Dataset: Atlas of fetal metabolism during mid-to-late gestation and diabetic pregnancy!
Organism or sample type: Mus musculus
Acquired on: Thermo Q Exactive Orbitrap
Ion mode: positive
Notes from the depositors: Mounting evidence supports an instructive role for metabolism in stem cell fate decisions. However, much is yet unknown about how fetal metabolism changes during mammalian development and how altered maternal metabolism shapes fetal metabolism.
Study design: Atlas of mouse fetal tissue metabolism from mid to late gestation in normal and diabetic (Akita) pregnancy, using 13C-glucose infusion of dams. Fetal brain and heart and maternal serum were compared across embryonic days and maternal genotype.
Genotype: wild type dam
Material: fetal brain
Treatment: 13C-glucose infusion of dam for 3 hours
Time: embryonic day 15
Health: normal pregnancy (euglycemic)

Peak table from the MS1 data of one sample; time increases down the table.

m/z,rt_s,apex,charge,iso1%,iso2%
91.7837,477,1.1e5,-,-,-
104.0623,477,1.1e5,-,-,-
149.1118,477,8.8e4,-,-,-
104.0642,477,7.2e4,-,-,-
149.0164,477,6.8e4,-,-,-
242.1259,480,8.3e4,-,-,-
78.0465,480,6.3e4,-,-,-
297.5875,483,1.9e5,-,-,-
582.2103,483,1.6e5,-,-,-
336.1395,483,1.3e5,-,-,-
137.0545,486,1.9e5,-,-,-
428.1778,486,1.8e5,-,-,-
164.0914,486,9.6e4,-,-,-
384.1134,486,7.7e4,-,-,-
359.1472,486,7.2e4,-,-,-
134.0850,486,4.0e4,-,-,-
111.0554,486,3.5e4,-,-,-
168.0434,489,2.0e5,-,-,-
301.1263,489,1.7e5,-,-,-
88.0397,489,1.4e5,-,-,-
246.0789,489,1.4e5,-,-,-
116.0343,489,1.1e5,-,-,-
359.1205,489,7.4e4,-,-,-
198.0844,489,7.0e4,-,-,-
102.1280,489,6.9e4,-,-,-
306.0922,489,6.4e4,-,-,-
298.0960,489,5.7e4,-,-,-
373.1630,489,5.6e4,-,-,-
177.1001,489,4.3e4,-,-,-
284.0321,489,4.1e4,-,-,-
309.1286,489,3.9e4,-,-,-
198.0367,492,2.1e5,-,-,-
302.0628,492,1.2e5,-,-,-
275.0519,492,1.1e5,-,-,-
263.0490,492,7.6e4,-,-,-
402.1533,492,6.4e4,-,-,-
271.1032,492,6.0e4,-,-,-
119.0897,492,5.8e4,-,-,-
134.0274,492,4.4e4,-,-,-
328.1242,492,3.8e4,-,-,-
349.1169,492,3.3e4,-,-,-
511.0954,495,1.6e5,-,-,-
378.0692,495,1.5e5,-,-,-
329.1480,495,8.6e4,-,-,-
156.0549,495,8.3e4,-,-,-
156.0244,495,7.8e4,-,-,-
279.1180,495,6.3e4,-,-,-
308.0638,495,4.4e4,-,-,-
125.0710,495,4.2e4,-,-,-
250.0923,495,4.1e4,-,-,-
431.0716,498,1.5e5,-,-,-
212.0121,498,1.4e5,-,-,-
190.0469,498,1.3e5,-,-,-
282.1177,498,1.3e5,-,-,-
195.0028,498,1.2e5,-,-,-
112.0507,498,8.3e4,-,-,-
360.1493,498,7.8e4,-,-,-
560.0778,498,7.7e4,-,-,-
245.5626,498,6.6e4,-,-,-
306.0574,498,6.4e4,-,-,-
330.0719,498,4.1e4,-,-,-
208.0274,498,3.7e4,-,-,-
279.1279,498,3.6e4,-,-,-
359.0956,498,3.2e4,-,-,-
365.1047,498,3.1e4,-,-,-
248.0525,498,3.1e4,-,-,-
270.0998,498,2.9e4,-,-,-
306.0747,498,2.1e4,-,-,-
356.0861,501,1.3e5,-,-,-
340.0269,501,9.0e4,-,-,-
282.2785,501,7.9e4,-,-,-
164.0552,501,7.8e4,-,-,-
159.1125,501,7.5e4,-,-,-
134.0810,501,4.9e4,-,-,-
310.1123,501,3.7e4,-,-,-
791.1520,501,2.8e4,-,-,-
280.1021,501,2.7e4,-,-,-
184.1182,501,2.7e4,-,-,-
173.0806,501,2.4e4,-,-,-
288.1181,501,1.7e4,-,-,-
156.1019,501,1.6e4,-,-,-
205.0816,505,2.1e5,-,-,-
212.0604,505,1.6e5,-,-,-
395.1081,505,1.2e5,-,-,-
152.0471,505,9.8e4,-,-,-
264.0470,505,9.7e4,-,-,-
172.0716,505,9.5e4,-,-,-
234.0245,505,8.8e4,-,-,-
630.0701,505,8.6e4,-,-,-
508.1078,505,6.3e4,-,-,-
230.1396,505,6.1e4,-,-,-
347.0241,505,5.5e4,-,-,-
188.1755,505,5.3e4,-,-,-
322.0365,505,5.2e4,-,-,-
264.0539,505,3.9e4,-,-,-
442.1844,505,3.3e4,-,-,-
380.1906,505,3.1e4,-,-,-
210.0604,505,2.9e4,-,-,-
161.0917,505,2.3e4,-,-,-
332.1557,505,2.3e4,-,-,-
330.0592,505,2.0e4,-,-,-
204.1228,505,1.9e4,-,-,-
189.1131,505,1.8e4,-,-,-
423.1298,508,1.6e5,-,-,-
611.0981,508,1.4e5,1,50,42
423.0780,508,1.0e5,-,-,-
260.0524,508,8.6e4,-,-,-
184.1089,508,6.4e4,-,-,-
819.1230,508,6.3e4,-,-,-
536.0782,508,6.2e4,-,-,-
290.0194,508,4.7e4,-,-,-
255.0640,508,4.3e4,-,-,-
249.0792,508,4.1e4,-,-,-
328.0527,508,3.8e4,-,-,-
216.0139,508,2.7e4,-,-,-
616.1144,508,2.3e4,-,-,-
97.0279,508,2.3e4,-,-,-
343.1227,508,2.1e4,-,-,-
450.0177,511,1.3e5,-,-,-
615.1529,511,1.2e5,1,27,-
639.0712,511,1.1e5,-,-,-
248.0758,511,9.9e4,-,-,-
614.1077,511,7.4e4,1,34,-
855.0645,511,7.0e4,-,-,-
212.0735,511,6.2e4,-,-,-
138.0548,511,4.5e4,-,-,-
168.0287,511,4.1e4,-,-,-
422.0350,511,3.8e4,-,-,-
250.0828,511,3.6e4,-,-,-
213.0398,511,3.5e4,-,-,-
631.1345,511,3.4e4,-,-,-
506.0133,511,3.2e4,-,-,-
106.0865,511,2.6e4,-,-,-
630.1305,511,2.5e4,-,-,-
347.1663,511,2.4e4,-,-,-
168.0654,511,2.4e4,-,-,-
427.8064,511,1.8e4,-,-,-
283.2817,511,1.4e4,-,-,-
150.0582,511,1.3e4,-,-,-
212.1262,514,1.7e5,1,9,-
235.0920,514,1.5e5,1,17,-
749.1064,514,1.5e5,1,30,-
491.0315,514,1.2e5,1,31,-
431.0459,514,1.1e5,1,42,-
148.0335,514,8.2e4,-,-,-
142.0434,514,7.9e4,-,-,-
180.0865,514,6.9e4,-,-,-
433.0527,514,5.9e4,-,-,-
466.0615,514,5.6e4,-,-,-
257.0416,514,3.4e4,-,-,-
428.2720,514,3.0e4,-,-,-
519.1779,514,2.9e4,-,-,-
422.2235,514,2.9e4,-,-,-
193.0320,514,2.4e4,-,-,-
468.0154,514,2.4e4,-,-,-
382.1994,514,2.4e4,-,-,-
295.0953,514,2.3e4,-,-,-
101.0713,514,2.1e4,-,-,-
611.0107,514,2.0e4,-,-,-
141.9803,517,1.7e5,-,-,-
890.1253,517,7.6e4,-,-,-
214.0140,517,5.7e4,-,-,-
245.0416,517,4.9e4,-,-,-
191.9624,517,3.7e4,-,-,-
262.0683,517,3.5e4,-,-,-
382.1337,517,3.2e4,-,-,-
427.7976,517,2.8e4,-,-,-
732.0534,517,2.8e4,2,69,-
450.0041,517,2.4e4,-,-,-
185.9900,517,1.8e4,-,-,-
217.0241,517,1.5e4,-,-,-
349.0732,517,1.2e4,-,-,-
142.0081,520,2.2e5,-,-,-
710.0731,520,1.9e5,1,20,-
241.0483,520,1.8e5,-,-,-
851.0921,520,9.5e4,-,-,-
156.0989,520,7.7e4,-,-,-
142.0056,520,7.4e4,-,-,-
469.1049,520,5.5e4,-,-,-
156.0697,520,5.4e4,-,-,-
156.0568,520,4.7e4,-,-,-
142.0147,520,4.0e4,-,-,-
142.0355,520,4.0e4,-,-,-
142.0022,520,3.6e4,-,-,-
175.0823,520,3.4e4,-,-,-
382.0669,520,2.4e4,-,-,-
635.0991,520,1.8e4,-,-,-
83.0608,520,1.5e4,-,-,-
150.1205,520,1.0e4,-,-,-
706.1015,523,1.9e5,-,-,-
262.1027,523,1.5e5,1,16,-
220.0032,523,1.4e5,-,-,-
319.1605,523,9.3e4,-,-,-
157.0737,523,9.3e4,-,-,-
466.0197,523,8.2e4,-,-,-
143.0234,523,7.9e4,-,-,-
847.1204,523,6.3e4,-,-,-
587.0659,523,6.2e4,-,-,-
250.0504,523,6.0e4,-,-,-
607.0385,523,3.9e4,-,-,-
708.0854,523,3.0e4,-,-,-
992.1110,523,2.8e4,-,-,-
205.0221,523,2.6e4,-,-,-
431.0903,523,2.4e4,-,-,-
171.0874,523,2.3e4,-,-,-
312.1311,523,2.0e4,-,-,-
262.0260,523,2.0e4,-,-,-
217.0815,523,2.0e4,-,-,-
116.1071,523,1.6e4,-,-,-
220.9992,523,1.5e4,-,-,-
271.1044,523,1.2e4,-,-,-
278.0980,523,1.2e4,-,-,-
305.0266,526,1.8e5,-,-,-
446.0456,526,1.2e5,-,-,-
343.0115,526,7.7e4,-,-,-
142.0495,526,4.4e4,-,-,-
494.1323,526,4.1e4,-,-,-
728.0829,526,3.9e4,-,-,-
304.1607,526,3.3e4,-,-,-
179.9819,526,3.2e4,-,-,-
232.1400,526,3.0e4,-,-,-
246.0485,526,2.6e4,-,-,-
261.1192,526,2.5e4,-,-,-
142.0127,526,2.3e4,-,-,-
245.0893,526,2.2e4,-,-,-
264.0393,526,2.0e4,-,-,-
156.0851,526,1.7e4,-,-,-
279.1007,526,1.2e4,-,-,-
276.1549,529,1.9e5,-,-,-
212.1769,529,1.7e5,1,7,-
223.0743,529,1.4e5,-,-,-
184.0050,529,1.2e5,-,-,-
349.0535,529,1.0e5,-,-,-
663.0587,529,9.4e4,-,-,-
156.1279,529,7.8e4,-,-,-
221.0765,529,6.8e4,-,-,-
327.0075,529,3.7e4,-,-,-
490.0718,529,2.5e4,-,-,-
228.0612,529,2.4e4,-,-,-
409.1211,529,2.2e4,-,-,-
380.1573,529,2.1e4,-,-,-
559.1568,529,1.9e4,-,-,-
209.0590,529,1.7e4,-,-,-
262.1387,529,1.3e4,-,-,-
268.1021,533,2.1e5,1,10,-
422.9775,533,5.5e4,-,-,-
522.0405,533,4.2e4,-,-,-
403.0031,533,4.1e4,-,-,-
545.9857,533,3.9e4,-,-,-
305.1085,533,2.4e4,-,-,-
137.0456,533,1.9e4,-,-,-
136.0967,533,1.6e4,-,-,-
224.1278,533,1.2e4,-,-,-
606.0956,533,1.1e4,-,-,-
338.0755,536,2.2e5,1,8,-
335.0728,536,1.2e5,-,-,-
248.0759,536,7.7e4,-,-,-
639.1232,536,7.0e4,1,23,-
465.0771,536,5.9e4,-,-,-
205.0346,536,5.1e4,-,-,-
248.0868,536,4.2e4,-,-,-
249.0791,536,2.4e4,-,-,-
218.9839,536,2.3e4,-,-,-
381.0215,536,2.2e4,-,-,-
306.0924,536,1.5e4,-,-,-
294.0812,536,1.5e4,-,-,-
186.1486,536,1.4e4,-,-,-
238.0917,536,1.1e4,-,-,-
184.0815,539,6.6e4,-,-,-
233.1126,539,6.5e4,-,-,-
184.0444,539,6.4e4,-,-,-
502.9435,539,6.0e4,-,-,-
261.9845,539,5.4e4,-,-,-
299.9691,539,5.1e4,-,-,-
379.9353,539,4.6e4,-,-,-
600.9200,539,3.7e4,-,-,-
257.1490,539,3.3e4,-,-,-
203.0063,539,3.0e4,-,-,-
359.9610,539,2.2e4,-,-,-
522.2018,539,2.0e4,-,-,-
401.9173,539,1.7e4,-,-,-
499.8939,539,1.2e4,-,-,-
459.9014,542,9.7e4,-,-,-
212.0585,542,9.1e4,-,-,-
205.0816,542,8.3e4,-,-,-
389.1307,542,7.4e4,-,-,-
588.0853,542,6.7e4,-,-,-
88.1125,542,6.3e4,-,-,-
186.1598,542,5.0e4,-,-,-
212.0319,542,2.3e4,-,-,-
457.9243,542,2.2e4,-,-,-
557.8783,542,2.2e4,-,-,-
284.1332,542,2.2e4,-,-,-
481.8829,542,2.0e4,-,-,-
104.0427,542,2.0e4,-,-,-
213.0155,542,1.9e4,-,-,-
285.1204,542,1.7e4,-,-,-
443.9414,542,1.5e4,-,-,-
118.0522,542,1.1e4,-,-,-
184.1375,545,8.1e4,-,-,-
402.0552,545,6.1e4,-,-,-
98.9845,545,5.0e4,-,-,-
353.9197,545,4.6e4,-,-,-
336.8933,545,4.5e4,-,-,-
617.8223,545,4.5e4,2,92,-
416.8594,545,4.2e4,-,-,-
433.8857,545,4.2e4,-,-,-
181.0704,545,3.4e4,-,-,-
545.0431,545,3.2e4,-,-,-
279.6854,545,3.2e4,-,-,-
112.0508,545,3.1e4,-,-,-
706.3680,545,2.7e4,-,-,-
202.9754,545,2.7e4,-,-,-
116.0109,545,2.5e4,-,-,-
346.0397,545,2.4e4,-,-,-
212.0692,545,2.3e4,-,-,-
212.1200,545,2.2e4,-,-,-
196.9608,545,2.1e4,-,-,-
210.0607,545,2.0e4,-,-,-
166.0861,545,1.9e4,-,-,-
262.0917,545,1.8e4,-,-,-
247.0932,545,1.7e4,-,-,-
121.0689,545,1.6e4,-,-,-
120.9661,545,1.6e4,-,-,-
394.1883,545,1.5e4,-,-,-
136.0513,545,1.3e4,-,-,-
189.1482,545,1.1e4,-,-,-
307.9465,545,1.0e4,-,-,-
190.1071,548,2.0e5,-,-,-
309.0939,548,1.9e5,1,20,-
219.0261,548,1.6e5,-,-,-
278.0629,548,1.2e5,1,16,12
243.0259,548,1.2e5,1,20,-
194.1173,548,1.2e5,-,-,-
198.0761,548,1.0e5,-,-,-
184.0470,548,7.2e4,-,-,-
617.9473,548,7.1e4,-,-,-
256.9272,548,5.5e4,-,-,-
228.1227,548,5.3e4,-,-,-
215.1021,548,4.6e4,-,-,-
469.0487,548,3.9e4,-,-,-
562.1531,548,3.5e4,-,-,-
152.0704,548,3.5e4,-,-,-
333.0856,548,3.4e4,-,-,-
705.9388,548,3.2e4,-,-,-
438.8411,548,3.0e4,-,-,-
266.0497,548,3.0e4,-,-,-
617.6963,548,2.8e4,-,-,-
706.0822,548,2.5e4,-,-,-
304.0591,548,2.4e4,-,-,-
140.0106,548,2.2e4,-,-,-
283.0768,548,2.2e4,-,-,-
337.1147,548,1.9e4,-,-,-
293.1445,548,1.9e4,-,-,-
238.1796,548,1.8e4,-,-,-
109.0762,548,1.5e4,-,-,-
512.9473,548,1.5e4,-,-,-
284.0828,548,1.5e4,-,-,-
281.0729,548,1.4e4,-,-,-
198.1121,548,1.4e4,-,-,-
226.1071,548,1.3e4,-,-,-
186.1235,548,1.2e4,-,-,-
264.1587,548,9.2e3,-,-,-
283.0183,552,1.0e5,1,17,-
618.0725,552,7.6e4,-,-,-
126.1026,552,7.2e4,-,-,-
212.0777,552,6.3e4,-,-,-
212.1112,552,5.1e4,-,-,-
414.8831,552,4.7e4,-,-,-
282.0999,552,4.6e4,-,-,-
275.0430,552,4.4e4,-,-,-
278.9091,552,4.3e4,-,-,-
618.1982,552,3.9e4,-,-,-
358.8751,552,3.7e4,-,-,-
264.0467,552,3.0e4,-,-,-
196.0802,552,3.0e4,-,-,-
227.2223,552,2.9e4,-,-,-
288.0318,552,2.5e4,-,-,-
290.0628,552,2.4e4,-,-,-
432.0652,552,2.4e4,-,-,-
277.0498,552,2.3e4,-,-,-
246.1331,552,2.1e4,-,-,-
267.0563,552,2.1e4,-,-,-
203.0835,552,2.1e4,-,-,-
315.0349,552,2.1e4,-,-,-
330.0736,552,2.0e4,-,-,-
220.0083,552,1.9e4,-,-,-
193.1333,552,1.9e4,-,-,-
184.0854,552,1.8e4,-,-,-
276.0737,552,1.7e4,-,-,-
338.9010,552,1.7e4,-,-,-
278.9845,552,1.6e4,-,-,-
311.0831,552,1.5e4,-,-,-
398.9928,552,1.5e4,-,-,-
496.9697,552,1.5e4,-,-,-
218.1242,552,1.3e4,-,-,-
189.1230,552,1.2e4,-,-,-
478.8337,552,1.2e4,-,-,-
107.0705,552,1.0e4,-,-,-
273.0363,555,1.5e5,-,-,-
